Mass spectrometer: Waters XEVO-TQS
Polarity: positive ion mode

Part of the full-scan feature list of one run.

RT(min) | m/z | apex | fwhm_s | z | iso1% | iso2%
10.21 | 351.392 | 3.8e6 | 14 | - | - | -
10.24 | 328.077 | 5.0e6 | 112 | - | - | -
10.24 | 430.284 | 3.9e6 | 12 | - | - | -
10.28 | 499.279 | 4.0e6 | 26 | - | - | -
10.28 | 347.170 | 3.9e6 | 20 | - | - | -
10.28 | 347.044 | 3.6e6 | 20 | - | - | -
10.31 | 401.803 | 3.9e6 | 48 | - | - | -
10.31 | 241.427 | 3.7e6 | 24 | - | - | -
10.31 | 430.032 | 3.5e6 | 18 | - | - | -
10.34 | 352.968 | 3.8e6 | 20 | - | - | -
10.38 | 335.576 | 3.3e6 | 14 | - | - | -
10.38 | 429.150 | 3.2e6 | 22 | - | - | -
10.41 | 141.409 | 4.5e6 | 98 | - | - | -
10.41 | 278.483 | 3.8e6 | 8 | - | - | -
10.41 | 172.796 | 3.5e6 | 126 | - | - | -
10.45 | 113.550 | 3.2e6 | 28 | - | - | -
10.48 | 228.130 | 3.8e6 | 28 | - | - | -
10.48 | 241.049 | 3.6e6 | 32 | - | - | -
10.51 | 389.452 | 4.5e6 | 14 | - | - | -
10.51 | 374.581 | 3.6e6 | 28 | - | - | -
10.51 | 241.112 | 3.1e6 | 14 | - | - | -
10.55 | 363.050 | 4.1e6 | 20 | - | - | -
10.58 | 364.499 | 5.2e6 | 205 | - | - | -
10.58 | 362.987 | 3.8e6 | 14 | - | - | -
10.58 | 227.941 | 3.8e6 | 22 | - | - | -
10.58 | 241.238 | 3.5e6 | 12 | - | - | -
10.58 | 498.523 | 3.5e6 | 14 | - | - | -
10.58 | 388.759 | 3.4e6 | 32 | - | - | -
10.58 | 241.364 | 3.2e6 | 16 | - | - | -
10.58 | 148.783 | 3.1e6 | 20 | - | - | -
10.58 | 499.342 | 3.1e6 | 100 | - | - | -
10.58 | 363.176 | 2.8e6 | 18 | - | - | -
10.61 | 365.255 | 4.4e6 | 152 | - | - | -
10.65 | 228.319 | 3.5e6 | 110 | - | - | -
10.68 | 182.943 | 9.8e6 | 279 | - | - | -
10.68 | 228.256 | 3.7e6 | 104 | - | - | -
10.68 | 345.658 | 3.1e6 | 40 | - | - | -
10.71 | 498.586 | 3.8e6 | 34 | - | - | -
10.71 | 172.985 | 3.8e6 | 118 | - | - | -
10.71 | 352.905 | 3.4e6 | 12 | - | - | -
10.71 | 240.923 | 3.3e6 | 22 | - | - | -
10.75 | 172.922 | 3.6e6 | 122 | - | - | -
10.75 | 347.044 | 3.5e6 | 18 | - | - | -
10.78 | 374.077 | 3.9e6 | 78 | - | - | -
10.78 | 388.885 | 2.9e6 | 28 | - | - | -
10.81 | 429.276 | 3.2e6 | 20 | - | - | -
10.85 | 318.057 | 3.2e6 | 72 | - | - | -
10.85 | 232.983 | 2.9e6 | 26 | - | - | -
10.88 | 182.754 | 9.5e6 | 279 | - | - | -
10.88 | 114.370 | 3.1e6 | 132 | - | - | -
10.91 | 173.174 | 3.8e6 | 104 | - | - | -
10.91 | 172.544 | 2.8e6 | 22 | - | - | -
10.95 | 241.301 | 3.8e6 | 14 | - | - | -
10.95 | 228.004 | 3.2e6 | 18 | - | - | -
10.95 | 328.329 | 3.1e6 | 24 | - | - | -
10.95 | 172.670 | 2.9e6 | 122 | - | - | -
10.98 | 279.428 | 3.6e6 | 88 | - | - | -
10.98 | 148.972 | 3.3e6 | 58 | - | - | -
11.01 | 351.392 | 4.0e6 | 36 | - | - | -
11.01 | 373.951 | 3.5e6 | 22 | - | - | -
11.01 | 365.318 | 3.5e6 | 30 | - | - | -
11.05 | 182.565 | 7.7e6 | 263 | - | - | -
11.11 | 353.157 | 4.3e6 | 138 | - | - | -
11.11 | 347.107 | 4.1e6 | 20 | - | - | -
11.11 | 252.393 | 3.9e6 | 14 | - | - | -
11.11 | 278.483 | 3.8e6 | 134 | - | - | -
11.18 | 240.734 | 3.1e6 | 52 | - | - | -
11.18 | 241.175 | 2.6e6 | 26 | - | - | -
11.18 | 240.923 | 2.6e6 | 14 | - | - | -
11.21 | 347.233 | 3.0e6 | 24 | - | - | -
11.21 | 242.058 | 2.4e6 | 46 | - | - | -
11.25 | 346.918 | 2.7e6 | 26 | - | - | -
11.28 | 318.120 | 3.0e6 | 16 | - | - | -
11.28 | 318.246 | 2.6e6 | 34 | - | - | -
11.31 | 317.931 | 2.8e6 | 18 | - | - | -
11.31 | 233.172 | 2.8e6 | 22 | - | - | -
11.31 | 232.794 | 2.7e6 | 12 | - | - | -
11.35 | 317.994 | 2.6e6 | 16 | - | - | -
11.38 | 126.093 | 3.2e6 | 26 | - | - | -
11.38 | 132.081 | 3.2e6 | 28 | - | - | -
11.38 | 155.149 | 2.4e6 | 12 | - | - | -
11.41 | 172.859 | 3.3e6 | 126 | - | - | -
11.41 | 132.144 | 3.2e6 | 70 | - | - | -
11.41 | 381.009 | 2.6e6 | 94 | - | - | -
11.41 | 486.866 | 2.6e6 | 12 | - | - | -
11.41 | 233.109 | 2.5e6 | 18 | - | - | -
11.45 | 173.111 | 3.0e6 | 88 | - | - | -
11.45 | 170.905 | 2.8e6 | 24 | - | - | -
11.48 | 155.023 | 2.8e6 | 10 | - | - | -
11.48 | 149.224 | 2.4e6 | 12 | - | - | -
11.51 | 172.607 | 3.0e6 | 26 | - | - | -
11.51 | 155.086 | 2.9e6 | 90 | - | - | -
11.51 | 373.762 | 2.9e6 | 20 | - | - | -
11.51 | 166.934 | 2.6e6 | 92 | - | - | -
11.51 | 227.815 | 2.5e6 | 30 | - | - | -
11.55 | 166.871 | 3.0e6 | 20 | - | - | -
11.55 | 335.450 | 3.0e6 | 28 | - | - | -
11.55 | 149.035 | 2.8e6 | 26 | - | - | -
11.55 | 232.920 | 2.6e6 | 20 | - | - | -
11.58 | 317.868 | 3.0e6 | 72 | - | - | -
11.58 | 335.135 | 2.7e6 | 34 | - | - | -
11.61 | 167.124 | 2.9e6 | 78 | - | - | -
11.61 | 318.183 | 2.7e6 | 28 | - | - | -
11.61 | 154.897 | 2.7e6 | 78 | - | - | -
11.61 | 171.220 | 2.6e6 | 18 | - | - | -
11.61 | 90.671 | 2.5e6 | 8 | - | - | -
11.65 | 173.237 | 2.8e6 | 18 | - | - | -
11.68 | 352.590 | 3.4e6 | 88 | - | - | -
11.68 | 164.098 | 2.8e6 | 84 | - | - | -
11.68 | 131.829 | 2.8e6 | 38 | - | - | -
11.68 | 232.983 | 2.7e6 | 12 | - | - | -
11.68 | 365.381 | 2.6e6 | 16 | - | - | -
11.68 | 233.235 | 2.4e6 | 14 | - | - | -
11.68 | 245.272 | 2.3e6 | 26 | - | - | -
11.68 | 170.779 | 2.1e6 | 28 | - | - | -
11.72 | 154.707 | 3.0e6 | 30 | - | - | -
11.72 | 171.094 | 3.0e6 | 80 | - | - | -
11.72 | 148.720 | 2.8e6 | 34 | - | - | -
11.72 | 183.384 | 2.5e6 | 22 | - | - | -
11.72 | 112.983 | 2.5e6 | 24 | - | - | -
11.72 | 171.157 | 2.4e6 | 10 | - | - | -
11.72 | 232.730 | 2.3e6 | 16 | - | - | -
11.75 | 172.607 | 2.7e6 | 64 | - | - | -
11.75 | 154.960 | 2.4e6 | 18 | - | - | -
11.78 | 155.149 | 3.4e6 | 20 | - | - | -
11.78 | 155.023 | 2.6e6 | 24 | - | - | -
11.78 | 138.131 | 2.2e6 | 22 | - | - | -
11.78 | 347.107 | 2.1e6 | 40 | - | - | -
11.78 | 245.082 | 2.0e6 | 18 | - | - | -
11.82 | 249.053 | 2.7e6 | 64 | - | - | -
11.82 | 138.068 | 2.4e6 | 22 | - | - | -
11.82 | 138.005 | 2.0e6 | 8 | - | - | -
11.85 | 317.742 | 1.9e6 | 50 | - | - | -
11.88 | 242.310 | 3.2e6 | 28 | - | - | -
11.88 | 499.405 | 2.1e6 | 52 | - | - | -
11.88 | 249.179 | 2.1e6 | 64 | - | - | -
11.88 | 232.667 | 2.0e6 | 34 | - | - | -
11.92 | 171.283 | 2.1e6 | 16 | - | - | -
11.95 | 317.301 | 4.8e6 | 152 | - | - | -
11.95 | 132.018 | 3.3e6 | 104 | - | - | -
11.95 | 227.941 | 3.0e6 | 118 | - | - | -
11.95 | 171.220 | 2.8e6 | 50 | - | - | -
11.95 | 166.997 | 2.7e6 | 36 | - | - | -
11.95 | 374.518 | 2.5e6 | 16 | - | - | -
11.98 | 132.081 | 2.9e6 | 68 | - | - | -
11.98 | 249.116 | 2.5e6 | 72 | - | - | -
11.98 | 498.397 | 2.5e6 | 24 | - | - | -
11.98 | 408.860 | 2.3e6 | 26 | - | - | -
11.98 | 131.640 | 2.2e6 | 18 | - | - | -
11.98 | 380.883 | 2.2e6 | 28 | - | - | -
11.98 | 154.960 | 2.2e6 | 50 | - | - | -
11.98 | 347.674 | 2.1e6 | 38 | - | - | -
11.98 | 148.594 | 2.1e6 | 14 | - | - | -
11.98 | 380.946 | 1.8e6 | 32 | - | - | -
12.02 | 131.892 | 3.1e6 | 66 | - | - | -
12.02 | 374.014 | 2.2e6 | 20 | - | - | -
12.05 | 365.318 | 3.6e6 | 82 | - | - | -
12.05 | 409.427 | 1.9e6 | 14 | - | - | -
12.08 | 227.689 | 3.0e6 | 50 | - | - | -
12.08 | 154.834 | 3.0e6 | 44 | - | - | -
12.08 | 163.846 | 2.6e6 | 50 | - | - | -
12.08 | 172.481 | 2.2e6 | 16 | - | - | -
12.08 | 351.455 | 2.1e6 | 18 | - | - | -
12.08 | 132.333 | 1.8e6 | 16 | - | - | -
12.12 | 132.207 | 2.6e6 | 48 | - | - | -
12.12 | 170.968 | 2.1e6 | 20 | - | - | -
12.12 | 241.931 | 2.0e6 | 10 | - | - | -
12.12 | 233.109 | 2.0e6 | 32 | - | - | -
12.12 | 155.212 | 1.9e6 | 58 | - | - | -
12.15 | 228.382 | 2.8e6 | 80 | - | - | -
12.15 | 154.707 | 2.7e6 | 36 | - | - | -
12.15 | 166.871 | 2.5e6 | 42 | - | - | -
12.15 | 183.384 | 2.4e6 | 36 | - | - | -
12.15 | 232.730 | 2.2e6 | 14 | - | - | -
12.15 | 232.983 | 2.2e6 | 30 | - | - | -
12.15 | 350.384 | 1.9e6 | 46 | - | - | -
12.18 | 242.058 | 2.8e6 | 14 | - | - | -
12.18 | 324.989 | 2.3e6 | 44 | - | - | -
12.22 | 198.951 | 2.7e6 | 22 | - | - | -
12.22 | 164.035 | 2.4e6 | 30 | - | - | -
12.22 | 149.035 | 2.2e6 | 16 | - | - | -
12.22 | 352.401 | 1.8e6 | 24 | - | - | -
12.25 | 248.612 | 2.7e6 | 26 | - | - | -
12.25 | 328.392 | 2.3e6 | 22 | - | - | -
12.25 | 232.920 | 2.1e6 | 20 | - | - | -
12.25 | 374.077 | 1.8e6 | 14 | - | - | -
12.28 | 318.246 | 2.9e6 | 26 | 2 | 63 | -
12.28 | 131.766 | 2.4e6 | 38 | - | - | -
12.28 | 325.241 | 2.2e6 | 12 | - | - | -
12.28 | 318.435 | 2.1e6 | 14 | - | - | -
12.32 | 335.135 | 2.1e6 | 28 | - | - | -
12.32 | 349.187 | 1.8e6 | 16 | - | - | -
12.35 | 352.653 | 3.4e6 | 58 | - | - | -
12.35 | 345.721 | 2.3e6 | 18 | - | - | -
12.35 | 325.304 | 2.0e6 | 14 | - | - | -
12.38 | 155.023 | 2.1e6 | 16 | - | - | -
12.38 | 318.372 | 1.7e6 | 22 | - | - | -
12.38 | 193.846 | 1.7e6 | 18 | - | - | -
12.42 | 374.518 | 2.0e6 | 10 | - | - | -
12.42 | 233.172 | 2.0e6 | 24 | - | - | -
